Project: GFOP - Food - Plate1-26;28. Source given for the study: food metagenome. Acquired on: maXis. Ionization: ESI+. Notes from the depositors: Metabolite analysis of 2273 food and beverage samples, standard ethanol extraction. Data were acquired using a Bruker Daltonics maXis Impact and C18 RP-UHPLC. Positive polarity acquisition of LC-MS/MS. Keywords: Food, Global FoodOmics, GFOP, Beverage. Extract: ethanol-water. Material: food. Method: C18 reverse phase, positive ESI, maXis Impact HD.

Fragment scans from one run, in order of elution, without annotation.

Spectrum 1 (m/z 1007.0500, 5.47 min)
20-100%	201.1228; 227.1026; 249.1257; 300.1921; 326.1728; 340.1617; 342.1835; 453.2473; 455.2638; 463.2562; 475.2219; 476.2264; 583.3248; 584.3268; 638.3502; 908.4888; 968.5229
5-20%	199.1084; 226.1194; 296.1972; 933.5412; 968.0218

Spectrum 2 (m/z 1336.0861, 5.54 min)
20-100%	227.1028; 326.1721; 457.2672; 458.2705; 583.3197; 584.3310; 638.3506; 1032.6093; 1039.5823
5-20%	217.1343; 300.1904; 308.2008; 340.1605; 409.2459; 455.2694; 463.2556; 475.2203; 585.3224; 707.3703; 1033.6165; 1040.5905; 1071.5917

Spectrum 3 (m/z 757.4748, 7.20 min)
20-100%	757.4727
0-5%	757.3636

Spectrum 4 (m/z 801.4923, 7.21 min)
20-100%	801.4995
5-20%	801.3969

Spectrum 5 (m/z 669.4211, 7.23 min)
20-100%	669.4196
5-20%	622.0304
0-5%	623.0245

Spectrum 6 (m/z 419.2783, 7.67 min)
20-100%	419.2776
5-20%	339.2215; 357.2340
0-5%	142.0610; 293.1364; 321.2117; 333.1718; 340.1913; 340.2224; 358.2373; 375.2448

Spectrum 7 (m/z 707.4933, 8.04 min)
20-100%	707.4947
0-5%	133.0896

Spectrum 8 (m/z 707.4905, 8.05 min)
20-100%	707.4949
0-5%	707.3366

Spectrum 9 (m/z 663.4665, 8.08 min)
20-100%	663.4677
0-5%	622.0267

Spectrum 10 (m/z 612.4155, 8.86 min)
20-100%	612.4158

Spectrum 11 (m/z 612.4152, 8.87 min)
20-100%	612.4151

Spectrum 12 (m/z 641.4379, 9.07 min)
20-100%	641.4361
0-5%	639.4155

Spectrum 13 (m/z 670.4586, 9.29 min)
20-100%	670.4539
5-20%	622.0355; 667.4075

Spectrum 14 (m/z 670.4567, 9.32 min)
20-100%	670.4577
0-5%	447.2942; 622.0376; 667.4095

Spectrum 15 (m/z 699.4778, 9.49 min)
20-100%	699.4776
0-5%	117.0933

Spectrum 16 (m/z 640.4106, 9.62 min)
20-100%	640.4061
5-20%	617.9033

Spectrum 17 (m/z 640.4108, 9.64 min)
20-100%	640.4104
5-20%	617.4082; 617.9011
0-5%	618.4028

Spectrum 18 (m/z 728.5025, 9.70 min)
20-100%	728.5015
0-5%	505.3359

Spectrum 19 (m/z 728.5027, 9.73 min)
20-100%	728.4998
0-5%	157.0964; 505.3382

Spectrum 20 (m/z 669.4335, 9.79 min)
20-100%	669.4319
5-20%	646.4267; 667.4128
0-5%	647.4276

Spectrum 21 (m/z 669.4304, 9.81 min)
20-100%	669.4290
5-20%	646.4307; 667.3992
0-5%	87.0443; 646.9294

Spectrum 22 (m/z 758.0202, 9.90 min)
20-100%	758.0214
5-20%	755.4597
0-5%	117.0919; 184.0747; 186.1189; 313.1985; 563.3837; 679.4676; 756.4630; 756.5090

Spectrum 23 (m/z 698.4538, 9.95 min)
20-100%	698.4521
5-20%	675.4542
0-5%	87.0433; 284.8147; 417.2455; 675.9437

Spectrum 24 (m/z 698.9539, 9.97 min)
20-100%	698.9556
5-20%	675.4474
0-5%	675.9523

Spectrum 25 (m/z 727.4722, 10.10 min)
20-100%	727.4734
0-5%	87.0458; 591.3704; 704.4845; 704.9708; 725.4798

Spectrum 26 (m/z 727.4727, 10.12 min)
20-100%	727.4727
5-20%	704.4672
0-5%	87.0449; 475.2888; 704.9671

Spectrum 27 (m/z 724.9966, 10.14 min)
20-100%	87.0444; 184.0732; 359.1937; 417.2458; 704.4669; 704.9709

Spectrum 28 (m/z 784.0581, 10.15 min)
20-100%	184.0735; 186.1239; 389.2538; 447.2845; 563.3693; 621.4188

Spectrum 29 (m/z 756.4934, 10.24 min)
20-100%	756.4935
0-5%	733.4917; 733.9949; 734.5056

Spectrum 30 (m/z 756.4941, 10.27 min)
20-100%	756.4949
5-20%	733.4922
0-5%	87.0429; 117.0916; 417.2469; 475.2892; 533.3320; 733.9932

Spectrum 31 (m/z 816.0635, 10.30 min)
20-100%	816.0645
5-20%	814.5541
0-5%	175.1339; 184.0750; 215.1446; 313.2008; 447.2897; 506.3455; 563.3783; 621.4224; 679.4520; 814.4830

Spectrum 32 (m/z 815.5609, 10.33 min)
20-100%	815.5618
0-5%	117.0880; 157.1043; 175.1316; 184.0703; 186.1247; 190.9034; 215.1421; 244.1635; 389.2505; 447.2973; 448.2991; 505.3422; 563.3803; 564.3804; 621.4160; 679.4609; 737.5044; 795.5597

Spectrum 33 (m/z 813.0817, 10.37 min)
20-100%	175.1273; 184.0720; 447.2996; 505.3457; 563.3724; 679.4543

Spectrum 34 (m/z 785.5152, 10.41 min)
20-100%	785.5151
5-20%	763.0237
0-5%	229.1415; 762.5071; 763.5126; 766.5135

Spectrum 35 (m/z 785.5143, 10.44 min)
20-100%	785.5147
0-5%	87.0459; 184.0724; 319.2171; 417.2443; 418.2502; 475.2874; 533.3346; 592.3739; 649.4102; 762.5101; 763.0221; 763.5226; 764.0192

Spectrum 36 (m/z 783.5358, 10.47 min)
20-100%	184.0712; 359.2045; 417.2447; 475.2938; 533.3287; 707.4579; 762.5072; 763.0139; 763.5165; 764.0100; 765.4974

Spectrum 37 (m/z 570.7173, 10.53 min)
20-100%	570.7166; 571.0509
5-20%	570.0474; 570.3889

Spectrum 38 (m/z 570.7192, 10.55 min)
20-100%	570.7184
5-20%	447.2962

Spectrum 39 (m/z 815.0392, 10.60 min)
20-100%	815.0374
0-5%	200.1246; 203.1231; 258.1624; 261.1695; 359.2013; 417.2404; 475.2851; 533.3270; 591.3794; 592.3840; 649.4134; 707.4568; 765.5002; 791.5267; 792.0333

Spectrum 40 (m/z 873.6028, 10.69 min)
20-100%	873.6026
0-5%	447.2935; 506.3367

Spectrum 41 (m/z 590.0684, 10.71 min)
20-100%	590.0656
5-20%	587.5519; 588.5532
0-5%	410.2836; 447.2959; 467.3168

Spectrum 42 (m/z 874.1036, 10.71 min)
20-100%	874.1049
5-20%	872.5922
0-5%	117.0910; 175.1327; 186.1240; 244.1637; 302.2096; 389.2531; 447.2950; 505.3408; 563.3852; 621.4157; 679.4628; 737.5099; 738.4936

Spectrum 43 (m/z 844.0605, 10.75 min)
20-100%	844.0573
0-5%	87.0454; 200.1239; 417.2449; 418.2513; 475.2873; 533.3328; 534.3371; 591.3761; 649.4146; 707.4628; 823.5220

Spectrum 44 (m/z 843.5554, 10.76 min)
20-100%	843.5567
0-5%	87.0438; 200.1189; 203.1276; 417.2429; 475.2895; 533.3323; 591.3613; 649.4221; 650.4376; 707.4535; 765.4960; 820.5527; 821.0499; 823.5435; 841.0698; 841.5803

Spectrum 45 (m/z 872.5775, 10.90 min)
20-100%	872.5766
0-5%	87.0429; 157.1212; 200.1257; 475.2870; 533.3309; 591.3759; 649.4195; 707.4603; 765.4874; 823.5324; 849.5811; 850.0731; 850.5834

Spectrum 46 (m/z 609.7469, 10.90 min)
20-100%	609.7454
5-20%	607.5319
0-5%	190.9000; 282.2797

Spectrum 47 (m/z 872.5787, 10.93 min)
20-100%	872.5770
0-5%	81.0315; 87.0446; 99.0802; 157.1212; 200.1261; 359.2043; 417.2469; 475.2875; 533.3269; 591.3708; 649.4138; 707.4521; 708.4598; 765.4895; 823.5337; 849.5646; 850.0632; 871.0638

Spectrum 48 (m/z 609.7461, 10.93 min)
20-100%	609.7475
0-5%	310.3137; 467.3068; 563.3820; 607.4153; 607.5305

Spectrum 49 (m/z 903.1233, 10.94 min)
20-100%	903.1263
5-20%	901.6193
0-5%	99.0808; 157.1059; 175.1313; 186.1234; 273.1877; 505.3415; 563.3817; 564.3705; 621.4203; 622.4308; 679.4654; 853.6025; 872.5680; 900.1235; 901.1663

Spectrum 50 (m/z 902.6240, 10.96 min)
20-100%	902.6252
0-5%	81.0354; 87.0456; 117.0907; 157.1021; 175.1326; 233.1791; 273.1844; 360.2477; 447.2955; 505.3376; 563.3737; 621.4222; 679.4552; 680.4649; 737.5046; 795.5396; 853.5799; 872.5871

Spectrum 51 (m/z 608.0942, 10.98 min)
20-100%	409.2661; 447.3022; 505.3342; 605.4186

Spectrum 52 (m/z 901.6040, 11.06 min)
20-100%	901.5975
0-5%	87.0442; 99.0798; 157.1243; 229.1414; 258.1686; 417.2452; 475.2910; 533.3306; 591.3813; 649.4170; 679.4501; 707.4532; 708.4631; 823.5418; 878.5905; 881.5972; 899.1022; 899.6132

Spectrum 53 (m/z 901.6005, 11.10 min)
20-100%	901.5989
0-5%	87.0450; 117.0875; 157.1208; 200.1207; 203.1215; 320.2209; 417.2407; 475.2905; 533.3248; 591.3739; 592.3799; 649.4184; 707.4489; 765.5025; 823.5425; 878.5928; 879.1060; 881.5854; 899.1213; 899.6312; 900.1002

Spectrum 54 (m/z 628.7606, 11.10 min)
20-100%	628.7621
5-20%	447.2963; 625.3927
0-5%	132.9867; 505.3456; 513.2625; 626.3940

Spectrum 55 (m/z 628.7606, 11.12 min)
20-100%	628.7583
5-20%	409.2668
0-5%	389.2509; 457.2010; 513.2649; 514.2551; 621.4157; 625.3127; 625.4049; 626.3055

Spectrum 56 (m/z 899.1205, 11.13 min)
20-100%	117.0915; 200.1199; 203.1285; 417.2508; 475.2813; 533.3417; 591.3693; 649.4119; 707.4560; 765.5046; 766.5092; 814.5304; 823.5456; 878.5953; 879.0991; 899.1246

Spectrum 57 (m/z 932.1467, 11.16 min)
20-100%	932.1491
5-20%	930.6240
0-5%	117.0923; 447.2948; 621.4211; 737.5115; 796.5485; 853.5679

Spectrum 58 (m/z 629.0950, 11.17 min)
20-100%	629.0958
0-5%	117.0909; 313.2066; 380.2460; 389.2510; 429.2868; 438.2868; 447.2918; 448.2899; 467.3135; 496.3335; 505.3391; 525.3460; 563.3804; 585.5316; 603.4001; 621.4260; 622.4302

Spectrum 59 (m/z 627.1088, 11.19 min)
20-100%	624.0359; 624.3857
5-20%	117.0911; 313.1987; 331.2142; 380.2491; 389.2482; 409.2707; 409.7665; 438.7933; 447.2966; 467.3113; 496.3394; 505.3298; 525.3575; 542.0140; 563.3690; 621.4183; 623.0340; 623.3737; 625.0379; 625.3137

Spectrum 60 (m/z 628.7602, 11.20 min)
20-100%	628.7612
0-5%	313.1964; 322.1991; 371.2453; 380.2481; 389.2542; 409.2673; 409.7730; 429.2864; 438.2925; 447.2965; 467.3137; 487.3242; 496.3307; 505.3185; 525.3554; 554.3858; 554.8748; 563.3840; 621.4172; 625.3870

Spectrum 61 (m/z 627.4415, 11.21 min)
20-100%	371.2382; 380.2439; 447.2939; 467.3068; 563.3829; 621.4221; 624.0325; 624.3848; 625.0317; 625.3903
5-20%	389.2521; 409.2709; 409.7738; 438.2921; 496.3354; 506.3454; 525.8613; 542.0212

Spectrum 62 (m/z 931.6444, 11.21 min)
20-100%	931.6429
0-5%	157.1034; 157.1205; 175.1287; 389.2466; 447.2955; 505.3311; 679.4651; 680.4632; 929.6545

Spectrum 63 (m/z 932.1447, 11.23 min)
20-100%	930.6191; 932.1449
0-5%	117.0921; 389.2473; 447.2987; 475.2893; 505.3415; 563.3650; 621.4129; 679.4604; 765.4968; 795.5415; 929.1747
